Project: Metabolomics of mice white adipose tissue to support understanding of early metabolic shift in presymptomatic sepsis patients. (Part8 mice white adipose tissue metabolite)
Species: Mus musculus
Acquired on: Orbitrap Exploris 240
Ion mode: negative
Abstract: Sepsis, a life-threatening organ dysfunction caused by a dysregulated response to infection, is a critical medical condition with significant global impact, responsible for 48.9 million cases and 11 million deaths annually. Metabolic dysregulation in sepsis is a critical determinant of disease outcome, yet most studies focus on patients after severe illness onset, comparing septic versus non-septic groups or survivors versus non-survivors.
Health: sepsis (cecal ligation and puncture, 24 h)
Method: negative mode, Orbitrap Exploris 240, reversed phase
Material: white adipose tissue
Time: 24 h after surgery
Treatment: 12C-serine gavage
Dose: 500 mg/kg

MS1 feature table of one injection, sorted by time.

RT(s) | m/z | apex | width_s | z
587 | 538.801 | 3.1e4 | 11 | -
587 | 189.889 | 3.1e4 | 7 | -
587 | 251.915 | 3.0e4 | 11 | -
587 | 276.896 | 3.0e4 | 17 | -
587 | 227.887 | 2.8e4 | 6 | -
588 | 372.900 | 4.0e4 | 7 | -
588 | 414.851 | 3.1e4 | 14 | -
588 | 100.953 | 3.8e4 | 15 | -
588 | 602.765 | 3.0e4 | 7 | -
589 | 407.879 | 3.8e4 | 30 | -
589 | 186.934 | 3.3e4 | 8 | -
589 | 394.818 | 3.0e4 | 8 | -
589 | 292.883 | 2.7e4 | 9 | -
589 | 219.950 | 9.7e4 | 18 | -
589 | 860.678 | 3.6e4 | 18 | -
589 | 347.841 | 3.4e4 | 13 | -
589 | 262.858 | 2.8e4 | 9 | -
590 | 102.934 | 7.9e4 | 7 | -
590 | 353.213 | 4.6e4 | 4 | -
590 | 294.954 | 4.6e4 | 37 | -
590 | 266.896 | 4.5e4 | 62 | -
590 | 330.827 | 3.7e4 | 14 | -
590 | 778.711 | 3.5e4 | 9 | -
590 | 594.838 | 3.3e4 | 21 | -
590 | 246.908 | 3.1e4 | 8 | -
590 | 402.851 | 3.1e4 | 7 | -
590 | 260.902 | 3.0e4 | 11 | -
590 | 221.842 | 3.0e4 | 5 | -
590 | 117.000 | 3.0e4 | 22 | -
591 | 200.859 | 8.8e4 | 5 | -
591 | 452.923 | 3.8e4 | 33 | -
591 | 451.808 | 3.5e4 | 16 | -
591 | 216.870 | 3.3e4 | 26 | -
591 | 132.923 | 3.2e4 | 19 | -
591 | 582.881 | 2.9e4 | 12 | -
591 | 610.810 | 5.4e4 | 139 | -
591 | 112.988 | 5.0e4 | 6 | -
591 | 766.696 | 4.2e4 | 23 | -
591 | 744.784 | 3.9e4 | 19 | -
591 | 355.849 | 3.7e4 | 20 | -
591 | 464.803 | 3.6e4 | 5 | -
591 | 130.984 | 3.4e4 | 36 | -
591 | 450.843 | 3.3e4 | 11 | -
591 | 166.994 | 2.8e4 | 7 | -
592 | 159.887 | 3.2e4 | 9 | -
592 | 204.974 | 2.9e4 | 7 | -
593 | 124.891 | 3.6e4 | 16 | -
593 | 119.033 | 3.5e4 | 9 | -
593 | 477.778 | 3.4e4 | 13 | -
593 | 192.890 | 3.4e4 | 10 | -
593 | 306.908 | 3.1e4 | 5 | -
593 | 288.937 | 2.9e4 | 11 | -
593 | 158.893 | 2.9e4 | 15 | -
593 | 215.862 | 2.8e4 | 6 | -
594 | 365.884 | 2.7e4 | 7 | -
595 | 624.707 | 4.5e4 | 181 | -
595 | 327.906 | 3.7e4 | 9 | -
595 | 264.889 | 3.1e4 | 16 | -
595 | 464.164 | 2.7e4 | 9 | -
595 | 380.922 | 4.1e4 | 48 | -
595 | 390.872 | 4.0e4 | 17 | -
596 | 748.723 | 4.5e4 | 9 | -
596 | 522.776 | 3.6e4 | 10 | -
596 | 518.831 | 3.5e4 | 25 | -
596 | 616.767 | 3.3e4 | 9 | -
597 | 102.934 | 7.3e4 | 8 | -
597 | 496.790 | 4.3e4 | 17 | -
597 | 171.947 | 3.6e4 | 3 | -
597 | 290.890 | 3.4e4 | 3 | -
597 | 201.867 | 3.3e4 | 5 | -
597 | 333.864 | 3.0e4 | 9 | -
597 | 790.696 | 4.2e4 | 13 | -
597 | 149.004 | 4.2e4 | 151 | -
597 | 679.705 | 3.1e4 | 13 | -
597 | 557.871 | 2.7e4 | 8 | -
598 | 308.864 | 4.8e4 | 27 | -
598 | 141.936 | 3.2e4 | 23 | -
598 | 131.944 | 2.6e4 | 5 | -
598 | 102.957 | 2.6e4 | 6 | -
599 | 219.951 | 1.0e5 | 9 | -
599 | 186.934 | 3.6e4 | 31 | -
599 | 678.797 | 3.6e4 | 14 | -
599 | 228.897 | 3.5e4 | 9 | -
599 | 619.016 | 4.9e4 | 4 | -
599 | 274.960 | 3.7e4 | 26 | -
599 | 463.890 | 3.5e4 | 5 | -
599 | 535.808 | 3.5e4 | 3 | -
599 | 214.880 | 3.3e4 | 16 | -
600 | 320.834 | 4.1e4 | 18 | -
601 | 238.858 | 4.3e4 | 85 | -
601 | 362.941 | 4.3e4 | 70 | -
601 | 515.823 | 4.3e4 | 22 | -
601 | 219.950 | 9.4e4 | 3 | -
601 | 299.825 | 3.7e4 | 8 | -
601 | 519.778 | 3.2e4 | 12 | -
601 | 348.839 | 2.9e4 | 7 | -
601 | 525.771 | 2.8e4 | 9 | -
601 | 444.879 | 2.7e4 | 7 | -
602 | 250.884 | 4.8e4 | 123 | -
602 | 89.941 | 4.3e4 | 19 | -
602 | 191.928 | 4.0e4 | 6 | -
602 | 330.899 | 3.6e4 | 18 | -
602 | 483.792 | 3.4e4 | 4 | -
602 | 324.908 | 3.4e4 | 7 | -
602 | 538.826 | 3.0e4 | 9 | -
602 | 147.935 | 2.9e4 | 6 | -
602 | 204.897 | 2.7e4 | 17 | -
602 | 164.895 | 2.7e4 | 9 | -
603 | 407.188 | 1.4e5 | 5 | -
603 | 564.331 | 6.7e4 | 5 | -
603 | 553.118 | 5.6e4 | 5 | -
603 | 475.175 | 5.3e4 | 9 | -
603 | 357.922 | 3.6e4 | 34 | -
603 | 403.849 | 3.5e4 | 26 | -
603 | 208.977 | 3.2e4 | 7 | -
603 | 237.959 | 2.7e4 | 9 | -
603 | 485.131 | 6.6e4 | 8 | -
603 | 341.076 | 5.9e4 | 3 | -
603 | 380.070 | 4.7e4 | 3 | -
603 | 318.070 | 4.6e4 | 3 | -
603 | 424.178 | 3.9e4 | 5 | -
603 | 481.793 | 3.6e4 | 7 | -
603 | 417.849 | 3.5e4 | 20 | -
603 | 263.866 | 3.4e4 | 3 | -
603 | 621.106 | 2.8e4 | 3 | -
603 | 488.780 | 2.7e4 | 11 | -
604 | 390.098 | 6.1e4 | 4 | -
604 | 518.831 | 4.6e4 | 6 | -
604 | 299.096 | 3.9e4 | 3 | -
604 | 669.750 | 3.9e4 | 68 | -
604 | 367.877 | 3.3e4 | 13 | -
604 | 319.890 | 3.3e4 | 11 | -
604 | 549.073 | 3.1e4 | 3 | -
604 | 262.858 | 3.0e4 | 4 | -
605 | 219.950 | 8.2e4 | 5 | -
605 | 338.874 | 4.9e4 | 92 | -
605 | 293.179 | 3.7e4 | 9 | -
605 | 689.094 | 3.3e4 | 5 | -
605 | 75.009 | 3.1e4 | 9 | -
605 | 464.880 | 2.6e4 | 6 | -
605 | 199.887 | 5.5e4 | 22 | -
605 | 162.934 | 3.5e4 | 27 | -
605 | 557.871 | 2.7e4 | 5 | -
606 | 302.874 | 4.2e4 | 13 | -
606 | 452.923 | 3.0e4 | 7 | -
607 | 241.914 | 6.0e4 | 6 | -
607 | 468.816 | 3.5e4 | 16 | -
607 | 157.863 | 3.5e4 | 39 | -
607 | 167.924 | 3.1e4 | 12 | -
607 | 202.929 | 3.1e4 | 10 | -
607 | 114.949 | 3.1e4 | 5 | -
607 | 384.874 | 4.1e4 | 29 | -
607 | 530.792 | 3.7e4 | 5 | -
607 | 290.890 | 3.2e4 | 5 | -
607 | 550.799 | 3.1e4 | 7 | -
607 | 611.718 | 3.0e4 | 3 | -
607 | 482.811 | 2.8e4 | 22 | -
607 | 336.846 | 2.7e4 | 3 | -
608 | 464.803 | 4.5e4 | 148 | -
608 | 541.824 | 4.4e4 | 103 | -
608 | 147.942 | 3.9e4 | 66 | -
608 | 248.922 | 3.7e4 | 45 | -
608 | 766.694 | 3.7e4 | 7 | -
608 | 451.808 | 3.4e4 | 7 | -
608 | 174.951 | 3.2e4 | 43 | -
608 | 481.793 | 3.2e4 | 4 | -
608 | 365.884 | 2.8e4 | 6 | -
608 | 174.865 | 2.7e4 | 9 | -
609 | 102.934 | 8.6e4 | 7 | -
609 | 556.720 | 4.2e4 | 22 | -
609 | 594.838 | 3.4e4 | 7 | -
609 | 450.842 | 3.4e4 | 12 | -
609 | 414.851 | 3.2e4 | 10 | -
609 | 214.926 | 3.1e4 | 5 | -
609 | 488.808 | 2.7e4 | 6 | -
609 | 223.901 | 1.2e5 | 17 | -
609 | 221.843 | 3.6e4 | 12 | -
609 | 204.974 | 3.5e4 | 6 | -
609 | 790.695 | 3.3e4 | 12 | -
609 | 463.890 | 3.2e4 | 13 | -
609 | 173.876 | 3.1e4 | 5 | -
609 | 271.874 | 2.9e4 | 9 | -
610 | 147.947 | 4.8e4 | 45 | -
610 | 216.870 | 3.9e4 | 12 | -
610 | 778.710 | 3.8e4 | 8 | -
610 | 343.893 | 3.6e4 | 26 | -
610 | 333.865 | 3.6e4 | 14 | -
610 | 306.908 | 3.5e4 | 13 | -
610 | 182.902 | 3.5e4 | 18 | -
610 | 285.853 | 3.2e4 | 20 | -
610 | 324.908 | 3.2e4 | 14 | -
610 | 136.906 | 2.7e4 | 8 | -
611 | 224.909 | 5.6e4 | 61 | -
611 | 187.098 | 3.6e4 | 8 | -
611 | 557.813 | 3.0e4 | 19 | -
611 | 598.779 | 2.6e4 | 5 | -
611 | 219.951 | 9.0e4 | 7 | -
611 | 124.891 | 3.2e4 | 6 | -
611 | 312.837 | 2.9e4 | 7 | -
611 | 318.891 | 2.7e4 | 5 | -
